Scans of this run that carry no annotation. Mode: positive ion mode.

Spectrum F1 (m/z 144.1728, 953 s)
57.075 | 9; 59.059 | 9; 60.047 | 37; 79.054 | 9; 102.091 | 37; 102.094 | 37; 102.124 | 18; 144.172 | 100

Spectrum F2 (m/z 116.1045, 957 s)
72.085 | 4; 74.099 | 100

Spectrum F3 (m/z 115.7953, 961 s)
72.081 | 5; 72.086 | 4; 74.098 | 100; 74.106 | 14

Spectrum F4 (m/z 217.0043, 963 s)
59.059 | 12; 59.066 | 20; 98.973 | 16; 158.010 | 76; 158.013 | 100; 158.022 | 28; 217.004 | 44

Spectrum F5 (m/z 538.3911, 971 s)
282.058 | 12; 283.049 | 12; 505.118 | 12; 521.114 | 12; 538.384 | 87; 538.391 | 100; 538.397 | 94

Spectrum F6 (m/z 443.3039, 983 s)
443.121 | 13; 443.133 | 23; 443.151 | 28; 443.198 | 13; 443.237 | 18; 443.258 | 13; 443.293 | 50; 443.302 | 41; 443.311 | 100; 443.317 | 46; 443.326 | 69; 443.338 | 63; 443.353 | 23; 443.362 | 18; 443.392 | 9; 443.448 | 9

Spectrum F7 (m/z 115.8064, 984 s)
72.085 | 5; 74.099 | 100

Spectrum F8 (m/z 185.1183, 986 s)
84.077 | 10; 84.085 | 25; 124.956 | 10; 126.094 | 10; 142.965 | 10; 155.086 | 10; 166.976 | 10; 167.967 | 10; 185.117 | 100

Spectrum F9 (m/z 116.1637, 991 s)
72.081 | 5; 74.098 | 100

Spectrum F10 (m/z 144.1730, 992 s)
59.061 | 14; 60.044 | 22; 60.048 | 22; 60.052 | 22; 71.089 | 7; 72.082 | 7; 74.095 | 14; 84.086 | 7; 84.993 | 7; 85.103 | 7; 102.092 | 36; 102.114 | 7; 144.174 | 100

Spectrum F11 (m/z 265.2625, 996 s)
149.020 | 100; 149.026 | 55; 177.092 | 18; 205.080 | 18; 206.938 | 27; 206.970 | 18

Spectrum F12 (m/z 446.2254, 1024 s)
59.062 | 23; 165.090 | 9; 342.010 | 9; 405.217 | 9; 405.234 | 13; 430.084 | 18; 446.222 | 82; 446.228 | 100

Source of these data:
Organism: Homo sapiens
Preparation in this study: Plasma lipid extraction; UPLC (ACQUITY H-Class) coupled to TripleTOF 5600 mass spectrometer.
Clinical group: cervical intraepithelial neoplasia grade 2/3
Material: plasma
Title: Comparable plasma lipid changes in patients with high-grade cervical intraepithelial neoplasia and patients with cervical cancer
